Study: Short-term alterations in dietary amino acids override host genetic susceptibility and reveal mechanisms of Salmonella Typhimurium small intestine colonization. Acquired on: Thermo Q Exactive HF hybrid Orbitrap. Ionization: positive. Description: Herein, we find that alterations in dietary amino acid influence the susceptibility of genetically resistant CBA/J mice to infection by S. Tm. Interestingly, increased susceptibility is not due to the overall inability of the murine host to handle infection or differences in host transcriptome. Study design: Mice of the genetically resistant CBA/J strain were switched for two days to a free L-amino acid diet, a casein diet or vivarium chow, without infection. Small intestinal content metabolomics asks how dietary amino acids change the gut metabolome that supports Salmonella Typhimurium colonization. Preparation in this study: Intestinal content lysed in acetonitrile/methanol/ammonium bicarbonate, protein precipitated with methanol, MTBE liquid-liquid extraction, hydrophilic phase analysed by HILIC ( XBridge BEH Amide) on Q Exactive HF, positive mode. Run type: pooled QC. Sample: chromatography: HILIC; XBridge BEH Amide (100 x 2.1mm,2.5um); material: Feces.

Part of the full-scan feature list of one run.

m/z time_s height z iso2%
784.584 131 3.9e5 1 -
538.423 131 3.7e5 - -
102.128 132 1.5e6 - -
494.324 132 1.4e6 1 -
402.285 132 1.3e6 1 -
514.265 132 5.9e5 1 -
510.390 132 5.6e5 1 -
124.082 132 5.5e5 - -
998.585 132 3.3e5 - -
124.085 132 2.9e5 - -
127.050 133 7.8e5 - -
482.360 133 5.9e5 1 -
417.118 133 4.1e5 1 -
633.357 133 3.5e5 1 -
508.375 133 2.9e5 - -
508.340 135 4.6e5 - -
556.258 136 1.1e6 1 -
478.293 136 5.4e5 1 -
216.102 136 4.9e5 - -
500.359 136 4.7e5 1 -
587.373 136 4.6e5 1 -
392.254 136 4.0e5 - -
153.066 136 2.8e5 - -
331.205 137 1.5e6 1 -
522.286 137 7.4e5 1 -
118.086 137 4.0e5 - -
545.363 137 3.9e5 - -
522.336 137 3.8e5 - -
184.061 137 2.9e5 - -
215.139 137 2.8e5 - -
338.171 138 5.1e5 - -
561.338 139 5.2e5 1 -
995.568 141 1.3e6 1 -
328.187 141 7.2e5 - -
468.308 141 7.1e5 1 -
981.621 141 3.8e5 1 -
324.155 141 3.0e5 - -
125.073 141 2.9e5 - -
410.181 142 1.1e6 1 -
480.309 142 7.0e5 1 -
129.330 142 4.9e5 - -
1016.631 142 3.9e5 1 -
409.173 142 3.5e5 - -
638.347 143 1.2e6 1 -
121.040 143 9.8e5 - -
536.166 143 7.5e5 1 32
301.118 143 6.0e5 1 -
91.055 143 4.1e5 - -
519.114 143 3.5e5 1 -
1013.580 144 1.8e6 1 29
454.293 144 1.2e6 1 -
621.265 144 9.4e5 1 -
457.338 144 6.7e5 1 -
652.326 144 5.0e5 1 -
499.320 144 4.7e5 - -
126.022 144 4.0e5 - -
93.045 144 3.8e5 - -
462.268 144 3.2e5 - -
468.346 146 8.2e5 1 -
489.310 146 7.8e5 1 -
1030.607 146 7.7e5 1 25
650.390 146 6.6e5 1 -
151.075 146 6.6e5 - -
478.262 146 5.6e5 1 -
517.376 146 4.9e5 - -
575.373 146 4.6e5 1 -
340.187 146 4.4e5 - -
517.367 146 4.0e5 - -
132.825 146 3.8e5 - -
870.554 146 3.3e5 1 -
543.346 146 3.1e5 - -
122.096 146 2.8e5 - -
369.166 147 1.9e6 1 -
205.064 147 4.2e5 - -
88.112 147 3.2e5 - -
556.331 148 7.8e5 1 28
573.357 148 4.9e5 1 -
339.155 148 4.9e5 - -
850.251 148 4.8e5 1 68
420.180 148 2.8e5 - -
358.270 149 9.6e5 1 -
218.096 149 4.1e5 - -
243.134 151 1.6e6 1 -
184.108 151 5.2e5 - -
450.267 151 5.1e5 1 -
760.585 151 5.1e5 1 -
316.212 151 3.1e5 - -
150.091 152 5.7e5 - -
160.108 152 5.6e5 - -
457.211 152 4.4e5 - -
317.189 152 3.0e5 - -
144.102 153 3.9e5 - -
985.583 153 3.4e5 1 25
546.321 155 4.7e5 - -
560.341 155 4.4e5 - -
116.107 155 4.2e5 - -
925.520 156 6.0e5 1 18
761.303 156 5.5e5 1 -
566.336 156 5.5e5 1 -
124.039 159 6.3e5 - -
100.112 159 5.0e5 - -
555.310 159 4.9e5 1 -
374.254 159 4.7e5 1 -
461.108 159 3.3e5 1 -
346.222 160 5.6e5 1 -
245.096 162 1.0e6 1 6
332.182 162 3.4e5 - -
526.192 162 3.4e5 1 -
466.316 163 1.4e6 1 -
261.145 163 1.2e6 1 -
483.343 163 8.2e5 1 -
786.601 163 5.3e5 1 16
296.161 163 4.1e5 - -
440.249 163 3.2e5 1 -
299.124 163 3.1e5 - -
246.170 165 1.5e6 1 -
536.265 165 8.6e5 1 -
180.102 165 6.3e5 - -
378.239 165 5.5e5 1 -
443.323 165 4.1e5 1 -
491.189 165 3.9e5 1 -
1027.559 165 3.3e5 1 -
553.294 166 8.1e5 1 -
301.118 166 3.9e5 - -
630.421 166 3.8e5 1 -
212.103 167 5.3e5 - -
128.082 167 4.2e5 - -
195.077 167 3.6e5 - -
344.207 169 8.9e5 1 -
97.076 169 8.3e5 - -
253.106 169 4.6e5 - -
376.225 170 5.2e5 - -
247.144 170 4.3e5 - -
666.386 170 3.5e5 - -
152.071 170 3.3e5 - -
337.187 170 2.8e5 - -
406.207 172 5.9e5 1 -
263.103 173 8.3e5 - -
429.235 173 4.7e5 - -
541.302 173 3.7e5 - -
425.239 173 3.3e5 - -
302.196 174 1.1e6 1 -
582.328 174 8.1e5 1 -
344.254 176 2.1e6 1 -
126.022 176 1.3e6 - -
528.375 176 1.1e6 1 -
468.250 176 6.5e5 1 -
504.207 176 2.9e5 - -
441.307 177 5.4e5 1 -
473.278 177 3.5e5 - -
530.224 178 7.9e5 - -
433.134 178 5.0e5 - -
140.082 178 3.4e5 - -
531.215 178 2.8e5 - -
536.454 180 8.4e5 - -
226.180 180 3.7e5 - -
402.234 180 3.1e5 - -
533.363 181 1.8e6 - -
533.387 181 9.0e5 - -
773.944 181 8.5e5 2 -
83.061 181 6.2e5 - -
533.400 181 5.0e5 - -
417.234 181 4.8e5 - -
151.061 181 4.1e5 - -
133.582 181 3.7e5 - -
791.472 181 3.5e5 - -
114.621 181 3.2e5 - -
503.119 181 2.8e5 - -
133.332 182 1.3e6 - -
537.327 182 8.6e5 - -
291.097 182 4.2e5 - -
563.335 182 3.0e5 - -
533.278 183 2.3e6 1 -
482.273 183 1.3e6 - -
782.959 183 1.3e6 1 -
516.254 183 4.8e5 - -
355.263 183 4.1e5 - -
480.237 183 3.8e5 - -
119.085 183 3.7e5 - -
536.480 183 3.7e5 - -
429.307 183 3.7e5 - -
530.200 183 3.7e5 - -
794.461 183 3.3e5 - -
189.069 183 3.2e5 - -
533.551 183 3.0e5 - -
436.160 185 1.5e6 1 -
1032.091 185 1.2e6 1 -
1046.602 185 4.6e5 1 -
790.971 185 3.8e5 1 -
358.143 186 2.6e6 1 -
133.328 186 2.2e6 - -
1040.103 186 1.5e6 2 -
114.619 186 1.2e6 - -
559.342 186 8.3e5 - -
114.730 186 7.6e5 - -
560.339 186 6.7e5 - -
423.199 186 6.2e5 - -
516.345 186 6.0e5 - -
133.579 186 5.6e5 - -
480.318 186 3.7e5 - -
129.070 186 3.1e5 - -
782.457 187 1.7e6 1 11
318.181 187 1.4e6 1 -
158.154 187 4.4e5 - -
873.434 187 3.6e5 - -
283.107 187 3.5e5 - -
366.154 187 3.1e5 - -
159.117 188 4.6e5 - -
105.070 188 4.1e5 - -
1049.118 188 4.1e5 - -
120.067 188 3.4e5 - -
345.087 188 2.8e5 - -
1029.575 190 2.8e6 1 -
533.287 190 1.9e6 - -
126.022 190 1.6e6 - -
229.118 190 1.5e6 - -
497.305 190 1.3e6 - -
533.264 190 8.7e5 1 -
483.277 190 7.4e5 - -
91.054 190 4.7e5 - -
270.155 190 4.3e5 - -
253.128 190 4.2e5 - -
145.101 190 3.0e5 - -
775.447 190 2.8e5 - -
232.154 191 2.4e6 1 -
652.337 191 9.5e5 1 -
154.098 191 9.0e5 - -
362.211 191 5.3e5 - -
496.273 192 9.9e5 1 -
760.478 192 8.4e5 1 -
530.316 192 5.2e5 - -
118.123 193 5.6e5 - -
1027.559 193 5.1e5 1 -
1039.596 193 3.4e5 - -
513.300 193 3.0e5 - -
547.341 195 2.0e6 1 -
139.050 195 8.9e5 - -
300.155 195 6.1e5 - -
104.107 195 4.5e5 - -
407.239 195 3.9e5 - -
321.111 196 2.3e6 - -
458.202 196 1.2e6 1 -
209.102 196 6.9e5 - -
313.154 196 5.1e5 - -
435.261 196 4.5e5 - -
170.092 196 3.7e5 - -
148.060 196 3.5e5 - -
203.103 196 2.8e5 - -
480.237 197 3.3e5 - -
268.104 199 2.1e6 1 -
512.267 199 1.8e6 1 -
434.170 199 6.2e5 - -
297.123 199 5.4e5 - -
546.193 199 5.4e5 - -
627.342 199 2.9e5 - -
539.323 200 1.9e6 1 10
378.239 200 8.7e5 1 -
358.245 200 8.4e5 1 -
471.202 200 5.7e5 - -
491.298 200 3.6e5 - -
113.756 200 3.3e5 - -
114.377 200 2.8e5 - -
113.759 201 7.2e5 - -
114.375 201 6.7e5 - -
228.122 201 6.4e5 - -
136.048 201 4.1e5 - -
625.327 201 3.5e5 - -
499.386 201 2.9e5 - -
74.096 202 2.7e6 - -
94.065 202 1.6e6 - -
742.417 202 1.5e6 1 12
265.143 202 3.0e5 - -
114.070 204 2.4e6 - -
366.152 204 2.4e6 1 -
530.297 204 2.2e6 - -
462.234 204 6.9e5 1 -
449.275 204 4.7e5 - -
445.113 205 1.2e6 1 -
466.135 205 6.4e5 - -
302.196 205 4.6e5 - -
207.138 205 2.8e5 - -
769.364 206 1.1e6 1 -
174.149 206 7.8e5 - -
265.155 206 4.4e5 - -
210.113 206 3.3e5 - -
447.092 208 2.5e6 1 -
330.239 208 1.6e6 - -
261.090 208 1.3e6 - -
342.239 208 1.0e6 1 -
771.380 208 8.8e5 1 -
166.072 208 6.9e5 - -
538.281 209 1.2e6 - -
560.340 209 6.1e5 - -
768.384 209 4.2e5 - -
666.385 209 3.3e5 - -
515.315 210 9.8e5 - -
415.291 210 5.0e5 - -
211.148 211 5.9e5 - -
533.237 213 1.0e6 - -
303.335 213 6.7e5 - -
225.164 213 3.8e5 - -
170.109 213 3.0e5 - -
533.427 214 7.2e5 - -
533.210 214 5.4e5 - -
279.170 215 1.0e6 - -
128.062 215 8.9e5 - -
91.054 215 7.9e5 - -
171.117 215 6.4e5 - -
1042.605 215 4.5e5 - -
312.130 215 4.3e5 - -
133.101 215 3.5e5 - -
1042.107 216 9.8e5 - -
169.101 216 9.0e5 - -
208.064 216 8.1e5 - -
501.287 216 7.8e5 - -
464.262 216 6.7e5 - -
174.124 216 6.6e5 - -
181.101 216 4.6e5 - -
156.093 216 3.8e5 - -
117.070 216 3.6e5 - -
133.454 216 3.0e5 - -
209.133 217 2.5e6 1 -
126.022 217 1.5e6 - -
519.300 217 1.2e6 - -
533.251 217 1.1e6 - -
143.086 217 8.6e5 - -
145.101 217 7.3e5 - -
141.070 217 6.3e5 - -
213.164 217 5.1e5 - -
179.086 217 5.0e5 - -
165.070 217 4.0e5 - -
462.252 217 3.7e5 - -
195.117 217 3.4e5 - -
175.148 217 3.2e5 - -
1032.091 219 1.5e6 1 -
227.143 219 1.2e6 - -
319.242 219 6.5e5 - -
1049.118 220 2.7e6 - -
199.148 220 1.0e6 - -
133.582 220 9.7e5 - -
531.216 220 9.1e5 - -
155.086 220 8.1e5 - -
114.621 220 7.2e5 - -
119.085 220 6.5e5 - -
142.078 220 6.4e5 - -
185.133 220 6.3e5 - -
129.075 220 4.4e5 - -
124.572 220 3.3e5 - -
258.144 220 3.1e5 - -
114.619 221 2.3e6 - -
157.101 221 1.3e6 - -
183.117 221 1.1e6 - -
105.070 221 8.2e5 - -
263.142 221 5.6e5 - -
223.148 221 4.3e5 - -
116.622 221 4.0e5 - -
537.327 223 2.2e6 - -
130.097 223 1.7e6 - -
559.342 223 1.1e6 - -
129.070 223 7.2e5 - -
536.456 224 2.6e6 - -
337.253 224 1.4e6 1 -
114.730 224 1.3e6 - -
534.290 224 1.1e6 - -
116.510 224 7.1e5 - -
159.117 224 6.9e5 - -
124.570 224 3.8e5 - -
133.830 224 3.6e5 - -
114.842 224 3.4e5 - -
533.264 225 2.1e6 1 -
133.579 225 1.3e6 - -
537.468 225 7.3e5 - -
530.199 225 6.8e5 - -
464.275 225 6.2e5 - -
129.072 225 6.2e5 - -
131.086 225 5.5e5 - -
257.893 225 3.8e5 - -
194.109 225 3.6e5 - -
185.096 225 3.6e5 - -
533.401 226 1.2e6 - -
115.054 226 3.9e5 - -
104.086 228 5.8e5 - -
104.101 230 1.9e6 - -
316.223 230 1.6e6 - -
104.099 230 1.4e6 - -
427.291 230 9.3e5 - -
104.126 230 8.3e5 - -
104.096 230 5.2e5 - -
539.285 230 5.0e5 - -
480.261 230 4.1e5 - -
103.838 231 1.5e6 - -
104.378 231 1.3e6 - -
497.305 231 4.7e5 - -
334.152 231 3.3e5 - -
265.155 232 1.7e6 - -
298.115 232 1.1e6 - -
512.344 232 6.3e5 1 -
207.207 232 5.6e5 - -
218.139 232 5.3e5 - -
364.223 232 4.1e5 - -
